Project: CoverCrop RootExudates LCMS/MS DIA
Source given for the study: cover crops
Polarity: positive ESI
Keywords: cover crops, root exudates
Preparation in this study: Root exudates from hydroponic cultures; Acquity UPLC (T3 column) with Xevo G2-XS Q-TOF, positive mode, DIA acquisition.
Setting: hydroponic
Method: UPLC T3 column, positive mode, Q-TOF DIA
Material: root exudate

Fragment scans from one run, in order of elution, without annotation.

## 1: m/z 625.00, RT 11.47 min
mass/charge | RelativeIntensity
---: | ---:
171.1378 | 568
196.1331 | 450
201.0463 | 421
210.1486 | 1120
228.1593 | 409
279.0940 | 436
413.3233 | 446
425.2866 | 9999
426.2902 | 2279
457.3484 | 645
525.3489 | 2381
525.8503 | 1308
526.3500 | 464

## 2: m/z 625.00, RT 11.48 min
mass/charge | RelativeIntensity
---: | ---:
171.1378 | 498
196.1330 | 520
201.0464 | 428
210.1487 | 1274
228.1600 | 460
279.0934 | 416
425.2867 | 9999
426.2902 | 2206
457.3484 | 543
525.3491 | 2440
525.8503 | 1311
526.3513 | 451

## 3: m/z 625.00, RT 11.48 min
mass/charge | RelativeIntensity
---: | ---:
171.1373 | 514
196.1330 | 707
201.0464 | 434
210.1487 | 1698
228.1598 | 644
279.0937 | 440
425.2867 | 9999
426.2900 | 2311
457.3469 | 558
525.3489 | 2715
525.8506 | 1445
526.3517 | 446

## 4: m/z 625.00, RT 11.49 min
mass/charge | RelativeIntensity
---: | ---:
171.1380 | 569
196.1332 | 972
201.0467 | 482
210.1488 | 2323
211.1118 | 476
214.1442 | 417
228.1593 | 918
279.0930 | 465
413.3228 | 474
425.2867 | 9999
426.2904 | 2339
457.3458 | 718
525.3492 | 3610
525.8506 | 1905
526.3514 | 569
541.3475 | 418

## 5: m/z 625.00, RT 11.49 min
mass/charge | RelativeIntensity
---: | ---:
133.0853 | 430
171.1378 | 519
196.1330 | 1365
201.0468 | 676
210.1486 | 3369
211.1116 | 695
211.1516 | 423
214.1439 | 635
228.1591 | 1228
279.0934 | 705
369.2978 | 648
413.3232 | 657
425.2869 | 9999
426.2907 | 2272
429.2635 | 410
457.3438 | 1070
501.3750 | 476
525.3491 | 5107
525.8503 | 2668
526.3521 | 813
541.3472 | 561
547.3608 | 405
563.5031 | 468
577.5181 | 453
590.4928 | 468

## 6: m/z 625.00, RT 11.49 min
mass/charge | RelativeIntensity
---: | ---:
117.0907 | 561
133.0862 | 967
196.1330 | 2197
201.0464 | 1146
210.1486 | 5483
211.1110 | 1024
211.1516 | 707
214.1441 | 1136
228.1597 | 2138
279.0936 | 1194
344.3306 | 572
369.2967 | 1435
413.3232 | 1144
425.2869 | 9999
426.2900 | 2084
457.3389 | 2296
501.3752 | 834
525.3490 | 8036
525.8508 | 4682
526.3522 | 1385
541.3470 | 972
547.3622 | 630
555.3630 | 558
563.5040 | 880
577.5185 | 745
590.4936 | 961

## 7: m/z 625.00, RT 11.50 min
mass/charge | RelativeIntensity
---: | ---:
117.0912 | 761
133.0863 | 1316
196.1329 | 2705
201.0464 | 1525
210.1489 | 6518
211.1119 | 1548
211.1514 | 739
214.1439 | 1305
228.1594 | 2551
279.0935 | 1544
344.3309 | 756
369.2971 | 2639
413.3227 | 1670
425.2870 | 6606
426.2906 | 1443
457.3388 | 3484
458.3413 | 773
501.3754 | 1147
525.3491 | 9999
525.8507 | 5385
526.3521 | 1628
541.3484 | 1208
555.3632 | 725
563.5035 | 895
577.5195 | 1034
589.4279 | 933
590.4918 | 1268

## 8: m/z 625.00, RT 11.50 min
mass/charge | RelativeIntensity
---: | ---:
89.0602 | 720
117.0913 | 743
133.0860 | 1398
196.1329 | 2612
201.0459 | 1395
210.1487 | 6391
211.1118 | 1980
214.1435 | 1106
228.1591 | 2433
279.0937 | 1528
344.3309 | 788
369.2971 | 3547
413.3218 | 2385
425.2864 | 3269
457.3383 | 4223
458.3403 | 959
501.3746 | 1296
525.3491 | 9999
525.8507 | 5341
526.3531 | 1782
541.3478 | 1082
545.4011 | 1006
555.3658 | 707
563.5022 | 915
577.5178 | 919
589.4269 | 1334
590.4933 | 1032

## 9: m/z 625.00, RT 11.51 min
mass/charge | RelativeIntensity
---: | ---:
89.0597 | 886
117.0909 | 795
133.0859 | 1842
177.1121 | 888
196.1327 | 2467
201.0467 | 1634
210.1488 | 5991
211.1119 | 2780
211.1517 | 795
214.1438 | 1100
228.1598 | 2527
279.0938 | 1817
369.2969 | 4404
370.3014 | 819
413.3226 | 3571
425.2867 | 1604
457.3388 | 5605
458.3418 | 1340
501.3742 | 1919
525.3491 | 9999
525.8510 | 5717
526.3521 | 1669
541.3464 | 944
545.4016 | 1695
563.5031 | 1023
577.5173 | 909
589.4273 | 2320
590.4935 | 875

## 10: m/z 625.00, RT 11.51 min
mass/charge | RelativeIntensity
---: | ---:
89.0600 | 1163
133.0858 | 2075
177.1119 | 1025
196.1330 | 2204
201.0457 | 2042
210.1485 | 5844
211.1116 | 4038
214.1436 | 1006
228.1589 | 2071
279.0937 | 1769
344.3301 | 760
369.2965 | 5214
370.3004 | 979
413.3228 | 5439
414.3264 | 1146
425.2867 | 859
457.3405 | 7289
458.3446 | 1677
501.3751 | 3105
525.3492 | 9999
525.8513 | 5654
526.3522 | 1731
541.3478 | 867
545.4005 | 2727
563.5033 | 995
577.5181 | 1048
589.4271 | 4038
590.4323 | 1135

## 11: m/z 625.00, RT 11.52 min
mass/charge | RelativeIntensity
---: | ---:
89.0597 | 1438
117.0910 | 1039
133.0860 | 2661
177.1121 | 1111
196.1327 | 2055
201.0461 | 1688
210.1485 | 5205
211.1116 | 6313
228.1593 | 2054
279.0935 | 1789
281.1906 | 1025
369.2973 | 5742
370.3020 | 1156
413.3229 | 7792
414.3265 | 1881
457.3434 | 9447
458.3459 | 2173
501.3751 | 4938
502.3790 | 1185
525.3486 | 9999
525.8511 | 5414
526.3521 | 1778
545.4011 | 4736
546.4042 | 1285
563.5029 | 1091
577.5187 | 1044
589.4274 | 6323
590.4312 | 1799

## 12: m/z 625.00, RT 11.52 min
mass/charge | RelativeIntensity
---: | ---:
89.0596 | 1443
133.0861 | 2448
177.1125 | 1134
196.0880 | 966
196.1327 | 1407
201.0461 | 1455
210.1488 | 3903
211.1115 | 7553
212.1152 | 1090
228.1595 | 1391
279.0930 | 1373
281.1898 | 1064
369.2972 | 4536
413.3230 | 8617
414.3262 | 1957
457.3453 | 9999
458.3485 | 2442
501.3751 | 6435
502.3790 | 1623
525.3491 | 8315
525.8503 | 4646
526.3513 | 1333
545.4016 | 6191
546.4042 | 1661
563.5025 | 955
577.5178 | 989
589.4272 | 7387
590.4314 | 2204

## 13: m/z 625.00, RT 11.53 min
mass/charge | RelativeIntensity
---: | ---:
89.0597 | 1255
133.0862 | 2189
177.1117 | 977
196.0887 | 1118
196.1333 | 967
201.0463 | 1308
210.1487 | 2496
211.1117 | 8119
212.1156 | 1213
225.1274 | 779
228.1594 | 937
279.0937 | 1363
281.1899 | 1138
369.2971 | 2942
413.3233 | 8666
414.3270 | 1900
457.3474 | 9999
458.3503 | 2485
501.3756 | 7250
502.3786 | 1825
525.3488 | 6469
525.8513 | 3447
526.3519 | 1116
545.4018 | 6591
546.4050 | 1835
577.5179 | 762
589.4277 | 7299
590.4315 | 2239

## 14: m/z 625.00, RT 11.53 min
mass/charge | RelativeIntensity
---: | ---:
89.0597 | 1237
133.0863 | 2016
177.1125 | 908
196.0883 | 1157
201.0460 | 1196
210.1485 | 1518
211.1116 | 8056
212.1150 | 1224
225.1275 | 735
279.0935 | 1225
281.1900 | 980
369.2968 | 1809
413.3231 | 7865
414.3266 | 1759
457.3482 | 9999
458.3516 | 2502
501.3754 | 8110
502.3787 | 2135
525.3488 | 5195
525.8503 | 2654
526.3521 | 815
545.4015 | 7060
546.4050 | 1980
563.5032 | 720
577.5186 | 693
578.3973 | 1116
589.4275 | 7065
590.4312 | 2153

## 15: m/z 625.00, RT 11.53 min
mass/charge | RelativeIntensity
---: | ---:
89.0597 | 977
133.0859 | 1727
153.0693 | 659
177.1119 | 674
196.0880 | 1301
201.0462 | 1102
210.1483 | 1115
211.1117 | 8383
212.1151 | 1339
225.1272 | 776
279.0937 | 1063
281.1895 | 948
369.2973 | 1095
413.3231 | 6806
414.3267 | 1539
457.3487 | 9999
458.3521 | 2499
501.3754 | 8393
502.3784 | 2231
525.3492 | 4414
525.8507 | 2370
526.3521 | 709
545.4011 | 7050
546.4048 | 1899
578.3978 | 1677
579.4019 | 657
589.4274 | 6293
590.4308 | 1936

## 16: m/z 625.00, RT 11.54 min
mass/charge | RelativeIntensity
---: | ---:
89.0599 | 934
133.0862 | 1534
177.1121 | 663
196.0880 | 1225
201.0462 | 1149
210.1482 | 829
211.1116 | 8359
212.1148 | 1311
225.1268 | 811
279.0936 | 1153
281.1896 | 961
369.2971 | 760
413.3232 | 5922
414.3267 | 1267
457.3488 | 9999
458.3526 | 2536
501.3752 | 9013
502.3791 | 2280
525.3489 | 4079
525.8502 | 2225
526.3522 | 743
545.4014 | 7216
546.4042 | 1946
577.5186 | 644
578.3981 | 2578
579.4010 | 1035
589.4274 | 5810
590.4306 | 1770

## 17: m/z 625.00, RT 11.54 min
mass/charge | RelativeIntensity
---: | ---:
89.0594 | 802
133.0866 | 1484
152.0620 | 615
177.1128 | 598
196.0883 | 1291
201.0463 | 1333
211.1115 | 8700
212.1148 | 1294
225.1270 | 920
279.0934 | 1241
281.1897 | 1106
413.3228 | 5102
414.3264 | 1012
457.3488 | 9999
458.3525 | 2430
501.3749 | 9433
502.3779 | 2453
525.3482 | 4316
525.8501 | 2544
526.3518 | 763
545.4011 | 6967
546.4043 | 2019
563.5028 | 649
577.5175 | 710
578.3978 | 3654
579.4005 | 1512
589.4274 | 4970
590.4304 | 1479

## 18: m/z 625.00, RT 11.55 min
mass/charge | RelativeIntensity
---: | ---:
89.0597 | 795
133.0863 | 1372
152.0624 | 634
196.0881 | 1332
201.0466 | 1384
211.1116 | 8515
212.1152 | 1230
225.1266 | 769
279.0934 | 1564
281.1895 | 1166
295.1689 | 664
413.3230 | 4404
414.3264 | 955
457.3491 | 9999
458.3526 | 2469
501.3753 | 9721
502.3774 | 2364
525.3484 | 5229
525.8503 | 2820
526.3521 | 836
545.4017 | 6811
546.4047 | 1940
563.5018 | 782
577.5178 | 854
578.3980 | 5087
579.4009 | 1964
589.4275 | 4172
590.4312 | 1251

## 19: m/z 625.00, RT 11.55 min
mass/charge | RelativeIntensity
---: | ---:
89.0607 | 814
133.0862 | 1391
196.0884 | 1262
201.0462 | 2102
211.1117 | 9481
212.1150 | 1321
225.1275 | 904
270.2794 | 905
279.0934 | 2023
281.1897 | 1442
284.2945 | 1130
413.3229 | 4045
414.3266 | 842
457.3493 | 9765
458.3531 | 2381
501.3757 | 9999
502.3777 | 2466
525.3487 | 7021
525.8502 | 3982
526.3511 | 1127
545.4015 | 6694
546.4054 | 1842
563.5024 | 1072
577.5178 | 1199
578.3984 | 6630
579.4023 | 2832
589.4269 | 3537
590.4312 | 1022

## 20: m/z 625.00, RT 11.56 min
mass/charge | RelativeIntensity
---: | ---:
100.0766 | 1201
133.0865 | 1433
196.0880 | 1070
201.0468 | 3288
211.1115 | 9306
212.1150 | 1267
270.2795 | 1883
279.0934 | 3247
281.1897 | 2113
284.2947 | 2905
295.1696 | 1144
371.1868 | 1305
413.3228 | 3562
457.3490 | 9813
458.3534 | 2168
501.3758 | 9999
502.3288 | 1258
502.3784 | 2309
525.3486 | 9535
525.8507 | 5102
526.3531 | 1870
545.4012 | 6069
546.4057 | 1689
563.5026 | 1544
577.5191 | 1837
578.3984 | 8866
579.4014 | 3503
589.4277 | 3174

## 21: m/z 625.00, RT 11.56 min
mass/charge | RelativeIntensity
---: | ---:
100.0762 | 1119
133.0871 | 1262
201.0465 | 2839
210.1483 | 1778
211.1118 | 7363
212.1157 | 987
270.2790 | 2147
279.0937 | 3025
281.1898 | 2110
284.2946 | 4340
295.1693 | 1085
371.1868 | 1864
413.3226 | 2612
443.3318 | 1091
457.3489 | 6738
458.3524 | 1640
501.3751 | 6572
502.3292 | 2185
502.3770 | 1411
525.3486 | 9999
525.8499 | 5336
526.3521 | 1810
545.4014 | 3859
563.5022 | 1841
577.5189 | 2043
578.3981 | 7353
579.4017 | 2737
589.4280 | 1734

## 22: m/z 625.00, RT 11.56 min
mass/charge | RelativeIntensity
---: | ---:
100.0760 | 1157
201.0462 | 2829
210.1484 | 2783
211.1115 | 5073
228.1593 | 1086
270.2789 | 2529
279.0941 | 3015
281.1899 | 2214
284.2946 | 5000
295.1701 | 1074
297.1857 | 1082
371.1873 | 2409
386.2117 | 1031
413.3232 | 2029
443.3328 | 1077
457.3480 | 4336
458.3525 | 1097
501.3743 | 3979
502.3298 | 2610
524.3394 | 1007
525.3481 | 9999
525.8507 | 5297
526.3524 | 1594
545.4003 | 2059
563.5023 | 1811
577.5180 | 1841
578.3977 | 5195
579.4003 | 2042

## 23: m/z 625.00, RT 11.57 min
mass/charge | RelativeIntensity
---: | ---:
100.0756 | 1296
196.1331 | 1694
201.0465 | 3056
210.1485 | 5786
211.1112 | 4689
228.1598 | 2091
270.2800 | 2196
279.0928 | 2783
281.1899 | 2436
284.2941 | 5317
295.1701 | 1234
297.1849 | 1206
371.1871 | 2558
413.3237 | 1728
443.3329 | 1191
457.3471 | 3239
501.3745 | 2336
502.3295 | 3056
524.3414 | 1149
525.3484 | 9999
525.8507 | 5566
526.3525 | 1742
541.3458 | 1212
545.4012 | 1437
563.5034 | 2032
577.5181 | 2307
578.3964 | 3471
579.4003 | 1265

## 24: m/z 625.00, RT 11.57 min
mass/charge | RelativeIntensity
---: | ---:
59.0494 | 1443
98.9618 | 1360
100.0758 | 2566
117.0916 | 1666
196.1329 | 2800
201.0467 | 3115
210.1493 | 9999
211.1127 | 4445
211.1541 | 1295
214.1447 | 1560
228.1604 | 3476
270.2796 | 1638
279.0931 | 3464
281.1906 | 1910
284.2953 | 5331
371.1888 | 2120
413.3235 | 1597
457.3490 | 2331
501.3770 | 1369
502.3300 | 2053
524.3449 | 1539
525.3503 | 9813
525.8510 | 4897
526.3546 | 1428
541.3495 | 1963
563.5054 | 1647
577.5219 | 2085
578.3990 | 1799

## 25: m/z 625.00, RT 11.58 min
mass/charge | RelativeIntensity
---: | ---:
196.1327 | 3366
201.0461 | 2334
210.1485 | 9999
211.1113 | 2246
211.1521 | 1379
214.1436 | 1728
228.1592 | 3735
279.0938 | 1930
281.1900 | 1301
284.2944 | 1993
297.1855 | 684
371.1870 | 1046
413.3229 | 859
441.2943 | 861
443.3330 | 728
457.3468 | 1293
501.3753 | 749
502.3286 | 1074
524.3404 | 768
525.3484 | 4294
525.8505 | 2344
526.3525 | 886
532.4869 | 1208
541.3464 | 2467
555.3632 | 742
563.5028 | 1130
577.5186 | 1312
605.2888 | 691

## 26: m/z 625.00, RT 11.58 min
mass/charge | RelativeIntensity
---: | ---:
196.1331 | 3347
201.0466 | 929
210.1486 | 9999
211.1114 | 1581
211.1514 | 1400
214.1437 | 1688
228.1592 | 3630
279.0932 | 846
281.1897 | 826
284.2944 | 734
353.1714 | 743
371.1872 | 464
413.3228 | 447
423.1982 | 508
441.2960 | 931
443.3322 | 444
457.3445 | 695
502.3291 | 518
525.3484 | 2095
525.8506 | 1086
532.4877 | 969
541.3474 | 2429
542.3501 | 693
555.3641 | 792
563.5034 | 661
577.5192 | 720
591.2711 | 572
605.2863 | 543

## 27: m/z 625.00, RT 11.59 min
mass/charge | RelativeIntensity
---: | ---:
196.1330 | 3215
201.0461 | 506
210.1486 | 9999
211.1113 | 1164
211.1510 | 1371
214.1436 | 1512
228.1593 | 3474
229.1620 | 435
279.0933 | 532
281.1900 | 600
353.1714 | 943
423.1976 | 423
441.2944 | 851
525.3484 | 895
525.8498 | 490
532.4875 | 718
541.3471 | 2405
542.3497 | 655
555.3622 | 751
577.5183 | 453
591.2718 | 663
605.2866 | 499

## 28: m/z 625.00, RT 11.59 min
mass/charge | RelativeIntensity
---: | ---:
196.1331 | 3291
197.1356 | 404
201.0462 | 431
210.1487 | 9999
211.1113 | 1123
211.1513 | 1389
214.1436 | 1605
228.1593 | 3513
229.1622 | 446
281.1900 | 518
353.1719 | 1075
441.2950 | 884
532.4869 | 487
541.3475 | 2479
542.3500 | 646
555.3629 | 825
591.2713 | 627
605.2869 | 449

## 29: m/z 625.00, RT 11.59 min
mass/charge | RelativeIntensity
---: | ---:
196.1330 | 3369
210.1486 | 9999
211.1115 | 1154
211.1513 | 1377
214.1435 | 1598
228.1593 | 3630
229.1621 | 448
281.1898 | 440
282.2204 | 566
353.1721 | 1294
441.2956 | 886
541.3471 | 2374
542.3503 | 709
555.3624 | 754
591.2711 | 604
605.2861 | 495

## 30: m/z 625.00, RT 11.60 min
mass/charge | RelativeIntensity
---: | ---:
196.1332 | 3379
210.1488 | 9999
211.1116 | 1412
211.1513 | 1405
214.1437 | 1600
228.1593 | 3650
229.1623 | 454
281.1901 | 441
282.2201 | 727
353.1723 | 1317
441.2953 | 899
541.3476 | 2428
542.3510 | 731
555.3636 | 818
591.2714 | 483
605.2870 | 546

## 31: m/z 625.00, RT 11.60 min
mass/charge | RelativeIntensity
---: | ---:
196.1331 | 3371
197.1363 | 418
210.1488 | 9999
211.1116 | 1964
211.1511 | 1377
214.1437 | 1626
228.1594 | 3691
229.1624 | 471
281.1898 | 442
282.2207 | 912
353.1718 | 1261
441.2950 | 880
541.3474 | 2472
542.3509 | 704
555.3626 | 826
605.2861 | 606

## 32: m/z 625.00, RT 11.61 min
mass/charge | RelativeIntensity
---: | ---:
196.0879 | 536
196.1333 | 3418
197.1362 | 405
200.1643 | 409
210.1489 | 9999
211.1117 | 2695
211.1513 | 1466
212.1147 | 446
214.1438 | 1628
228.1594 | 3755
229.1630 | 471
281.1896 | 460
282.2206 | 1137
353.1721 | 1094
441.2953 | 877
541.3477 | 2459
542.3510 | 732
555.3629 | 843
605.2869 | 699

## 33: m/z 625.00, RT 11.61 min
mass/charge | RelativeIntensity
---: | ---:
134.0963 | 448
196.0880 | 749
196.1329 | 3444
197.1359 | 427
210.1488 | 9999
211.1116 | 3786
211.1511 | 1463
212.1150 | 631
214.1435 | 1658
228.1592 | 3681
229.1622 | 467
281.1898 | 551
282.2203 | 1232
353.1722 | 834
441.2953 | 906
455.3114 | 433
541.3473 | 2541
542.3502 | 705
555.3630 | 848
605.2871 | 787

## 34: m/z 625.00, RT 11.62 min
mass/charge | RelativeIntensity
---: | ---:
134.0964 | 410
152.0622 | 401
153.0695 | 492
196.0881 | 1036
196.1331 | 3322
197.1361 | 438
210.1490 | 9999
211.1118 | 4941
211.1514 | 1439
212.1152 | 828
214.1438 | 1620
225.1268 | 429
228.1596 | 3589
229.1623 | 467
281.1898 | 600
282.2207 | 1289
353.1719 | 511
441.2955 | 864
541.3477 | 2402
542.3513 | 702
555.3630 | 807
605.2868 | 964

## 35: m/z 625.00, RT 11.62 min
mass/charge | RelativeIntensity
---: | ---:
134.0964 | 418
152.0621 | 596
153.0692 | 765
165.0697 | 459
168.0927 | 499
196.0880 | 1481
196.1328 | 3320
210.1027 | 452
210.1487 | 9999
211.1115 | 7138
211.1511 | 1371
212.1151 | 1195
214.1436 | 1593
225.1273 | 638
228.1593 | 3589
229.1624 | 469
281.1899 | 797
282.2199 | 1232
441.2952 | 879
541.3472 | 2455
542.3509 | 696
555.3633 | 810
577.5180 | 414
605.2868 | 1356
606.2902 | 486
613.3283 | 436

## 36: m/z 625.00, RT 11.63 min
mass/charge | RelativeIntensity
---: | ---:
152.0618 | 851
153.0693 | 995
165.0696 | 589
168.0927 | 714
195.0807 | 523
196.0879 | 2184
196.1328 | 3296
210.1033 | 638
210.1488 | 9999
211.1116 | 9872
211.1512 | 1374
212.1151 | 1586
214.1435 | 1562
225.1270 | 882
228.1592 | 3491
281.1899 | 923
282.2197 | 1048
295.1693 | 475
335.1618 | 759
441.2958 | 850
541.3476 | 2398
542.3510 | 714
555.3640 | 861
563.5022 | 457
577.5184 | 545
605.2871 | 1804
606.2905 | 665
613.3285 | 818

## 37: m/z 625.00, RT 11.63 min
mass/charge | RelativeIntensity
---: | ---:
152.0618 | 811
153.0693 | 1000
165.0697 | 575
168.0928 | 705
195.0810 | 505
196.0882 | 2176
196.1328 | 2301
210.1031 | 642
210.1487 | 6938
211.1116 | 9999
211.1509 | 889
212.1152 | 1640
214.1435 | 1097
225.1273 | 954
228.1592 | 2450
281.1896 | 882
282.2191 | 599
295.1695 | 534
335.1613 | 846
441.2951 | 632
541.3472 | 1736
542.3502 | 473
555.3631 | 581
563.5027 | 470
577.5178 | 544
605.2864 | 1651
606.2904 | 618
613.3287 | 906

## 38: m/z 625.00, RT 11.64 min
mass/charge | RelativeIntensity
---: | ---:
152.0612 | 842
153.0694 | 1053
165.0696 | 615
168.0927 | 661
195.0799 | 505
196.0876 | 2104
196.1325 | 1987
197.0926 | 471
201.0461 | 506
210.1030 | 629
210.1484 | 5961
211.1114 | 9999
211.1511 | 792
212.1147 | 1667
214.1432 | 944
225.1269 | 915
228.1593 | 2114
281.1895 | 1025
295.1697 | 736
335.1612 | 1003
441.2957 | 520
541.3470 | 1473
555.3628 | 487
563.5018 | 643
577.5178 | 729
605.2864 | 1897
606.2899 | 709
613.3279 | 1196

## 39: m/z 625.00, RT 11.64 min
mass/charge | RelativeIntensity
---: | ---:
152.0618 | 823
153.0693 | 1004
165.0696 | 632
168.0927 | 648
196.0877 | 1955
196.1325 | 1826
201.0465 | 700
210.1031 | 589
210.1485 | 5390
211.1116 | 9999
211.1510 | 720
212.1147 | 1564
214.1438 | 853
225.1271 | 884
228.1590 | 1903
228.2321 | 551
279.0934 | 652
281.1898 | 1150
295.1686 | 912
335.1617 | 1185
541.3466 | 1327
556.3538 | 572
563.5016 | 729
577.5180 | 878
605.2863 | 2193
606.2906 | 793
613.3278 | 1455
614.3310 | 536

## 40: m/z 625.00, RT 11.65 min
mass/charge | RelativeIntensity
---: | ---:
152.0621 | 883
153.0688 | 886
165.0693 | 640
168.0931 | 619
196.0878 | 1900
196.1327 | 1743
201.0464 | 1045
210.1485 | 5229
211.1116 | 9999
211.1510 | 758
212.1151 | 1642
214.1442 | 825
225.1268 | 816
228.1591 | 1794
228.2323 | 661
279.0929 | 1021
281.1900 | 1455
295.1695 | 1343
313.1789 | 614
335.1609 | 1224
541.3478 | 1267
556.3510 | 1225
563.5032 | 783
577.5178 | 890
605.2859 | 2488
606.2889 | 885
613.3276 | 1717
614.3312 | 702

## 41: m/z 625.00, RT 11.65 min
mass/charge | RelativeIntensity
---: | ---:
152.0618 | 820
153.0696 | 972
165.0691 | 675
196.0880 | 1898
196.1329 | 1671
201.0466 | 1377
210.1488 | 4729
211.1117 | 9999
212.1150 | 1540
214.1436 | 769
225.1279 | 771
228.1592 | 1667
235.1120 | 732
279.0937 | 1335
281.1895 | 1628
295.1694 | 1604
313.1789 | 748
335.1613 | 1437
541.3478 | 1172
556.3504 | 2051
563.5031 | 805
577.5195 | 941
598.3945 | 732
605.2870 | 2761
606.2907 | 999
613.3271 | 1918
614.3324 | 771
620.4080 | 947

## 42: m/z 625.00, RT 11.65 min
mass/charge | RelativeIntensity
---: | ---:
153.0685 | 826
165.0703 | 799
196.0883 | 1694
196.1325 | 1639
201.0465 | 2289
210.1490 | 5097
211.1120 | 9999
212.1149 | 1335
228.1593 | 1660
235.1123 | 1027
279.0935 | 2095
281.1904 | 2247
295.1690 | 2109
297.1842 | 815
313.1796 | 900
335.1619 | 1355
541.3492 | 1262
556.3501 | 3352
557.3553 | 1095
563.5026 | 1221
577.5186 | 1476
598.3949 | 1315
605.2863 | 2844
606.2902 | 857
613.3287 | 2231
614.3315 | 805
620.4081 | 1442
620.9105 | 838

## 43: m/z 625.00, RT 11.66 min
mass/charge | RelativeIntensity
---: | ---:
58.0296 | 1220
59.0492 | 1318
81.0705 | 1565
95.0854 | 1305
98.9613 | 1278
100.0757 | 3054
196.0876 | 1245
196.1335 | 1599
201.0464 | 2942
210.1487 | 4929
211.1116 | 9999
212.1146 | 1337
228.1606 | 1660
235.1128 | 1482
279.0942 | 3586
281.1899 | 3122
295.1704 | 2624
335.1606 | 1243
556.3524 | 4890
557.3548 | 1691
563.5021 | 1424
577.5205 | 2041
598.3976 | 2964
598.8984 | 1527
605.2874 | 2846
613.3298 | 1940
620.4095 | 2788
620.9130 | 1620

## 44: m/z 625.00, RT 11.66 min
mass/charge | RelativeIntensity
---: | ---:
100.0762 | 2110
196.1323 | 1814
201.0464 | 4907
210.1485 | 5439
211.1121 | 9999
212.1163 | 1402
228.1595 | 1721
235.1108 | 1531
237.1271 | 1545
279.0932 | 4448
281.1900 | 3791
283.2633 | 1503
295.1692 | 3227
297.1845 | 1875
313.1793 | 1576
335.1614 | 1366
457.3501 | 1376
556.3503 | 6645
557.3538 | 1982
563.5021 | 2842
577.5193 | 3293
598.3954 | 3903
598.8978 | 2191
605.2869 | 3054
613.3304 | 2304
620.4075 | 3176
620.9101 | 2245
621.4005 | 1507

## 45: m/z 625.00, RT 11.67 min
mass/charge | RelativeIntensity
---: | ---:
100.0759 | 2744
124.0870 | 1661
201.0463 | 6386
210.1486 | 5468
211.1118 | 9999
228.1595 | 1689
237.1274 | 1892
279.0937 | 5927
281.1896 | 4235
283.2629 | 1881
295.1694 | 3381
297.1844 | 2485
313.1808 | 1848
320.2957 | 1933
443.3343 | 2126
457.3492 | 1950
524.3411 | 1891
556.3506 | 6386
557.3542 | 1896
563.5040 | 3772
577.5188 | 4772
598.3953 | 5458
598.8972 | 3305
605.2866 | 1752
613.3304 | 1831
620.4094 | 4970
620.9104 | 2402
621.4044 | 2325

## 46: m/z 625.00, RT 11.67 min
mass/charge | RelativeIntensity
---: | ---:
100.0761 | 3061
124.0872 | 1857
201.0468 | 7446
210.1487 | 4897
211.1117 | 9999
237.1277 | 1952
279.0936 | 7695
279.1750 | 2137
281.1895 | 4646
283.2639 | 2502
295.1690 | 3559
297.1849 | 2854
313.1822 | 2270
320.2983 | 2411
413.3241 | 1872
443.3329 | 2180
457.3516 | 2107
524.3423 | 2259
525.3487 | 1861
556.3510 | 5248
563.5046 | 5000
577.5181 | 5795
578.5224 | 1899
598.3959 | 7099
598.8975 | 4480
620.4103 | 5629
620.9113 | 3205
621.4041 | 2634

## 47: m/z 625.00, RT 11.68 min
mass/charge | RelativeIntensity
---: | ---:
100.0757 | 3635
124.0869 | 2104
201.0464 | 7597
210.1490 | 4594
211.1116 | 9999
237.1284 | 1948
279.0941 | 8183
279.1757 | 1982
281.1897 | 5649
283.2625 | 2090
295.1696 | 3193
297.1852 | 2558
313.1792 | 2051
320.2954 | 2384
413.3234 | 1866
443.3336 | 2783
457.3499 | 2488
524.3400 | 2372
556.3505 | 3303
563.5030 | 4902
576.3832 | 2134
577.5181 | 6611
598.3950 | 7328
598.8975 | 4387
599.3992 | 2169
620.4089 | 5317
620.9111 | 3330
621.4042 | 2768

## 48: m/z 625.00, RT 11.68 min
mass/charge | RelativeIntensity
---: | ---:
100.0759 | 3398
124.0868 | 2032
201.0461 | 8632
210.1492 | 4387
211.1114 | 9999
279.0929 | 8095
279.1728 | 1877
281.1901 | 4865
283.2624 | 2123
295.1696 | 3242
297.1850 | 2351
313.1805 | 2400
320.2953 | 2990
344.3315 | 1882
443.3336 | 2717
457.3494 | 2148
506.3593 | 1869
524.3393 | 1883
563.5015 | 5141
576.3831 | 2749
577.5188 | 6196
578.5220 | 1965
598.3942 | 8344
598.8970 | 4502
599.3981 | 2129
620.4090 | 5346
620.9090 | 2595
621.4059 | 2254

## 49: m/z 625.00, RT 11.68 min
mass/charge | RelativeIntensity
---: | ---:
100.0758 | 3127
124.0869 | 1987
201.0464 | 7768
210.1483 | 2966
211.1117 | 9999
279.0935 | 8178
279.1732 | 1617
281.1899 | 4419
283.1715 | 1710
283.2651 | 2159
295.1694 | 2127
297.1841 | 2680
313.1812 | 1835
320.2948 | 2173
443.3326 | 2101
457.3492 | 2109
506.3590 | 2215
524.3434 | 1621
563.5033 | 4401
576.3812 | 2690
577.5175 | 5512
578.5233 | 2093
598.3951 | 7079
598.8992 | 4450
599.3950 | 1876
611.3715 | 1672
620.4094 | 4714
620.9133 | 2912

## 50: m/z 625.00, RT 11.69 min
mass/charge | RelativeIntensity
---: | ---:
100.0758 | 3769
124.0867 | 2334
201.0466 | 8232
210.1490 | 3437
211.1116 | 9999
279.0932 | 8002
281.1893 | 5248
283.2639 | 2068
295.1705 | 2780
297.1845 | 2324
313.1800 | 2178
320.2955 | 2333
344.3320 | 2502
443.3328 | 2536
457.3497 | 2561
506.3586 | 3696
563.5032 | 5322
576.3837 | 3923
576.8828 | 2151
577.5181 | 6474
598.3949 | 8129
598.8969 | 4585
599.3979 | 2522
613.3852 | 2500
620.4092 | 4790
620.9085 | 2563
621.4031 | 2624
623.3727 | 2461

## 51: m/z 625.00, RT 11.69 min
mass/charge | RelativeIntensity
---: | ---:
100.0761 | 3549
124.0872 | 2066
201.0465 | 7987
210.1484 | 2846
211.1114 | 9999
279.0930 | 7455
279.1771 | 1842
281.1902 | 4692
295.1684 | 2442
297.1846 | 2313
313.1808 | 2614
320.2949 | 2276
344.3314 | 2483
443.3340 | 2394
457.3494 | 2207
506.3596 | 3906
513.2623 | 1871
563.5013 | 4409
576.3829 | 3879
576.8845 | 1988
577.5174 | 5844
578.5234 | 2387
598.3951 | 7294
598.8981 | 4807
619.3409 | 1948
620.4077 | 3667
620.9116 | 2044
623.3715 | 2859
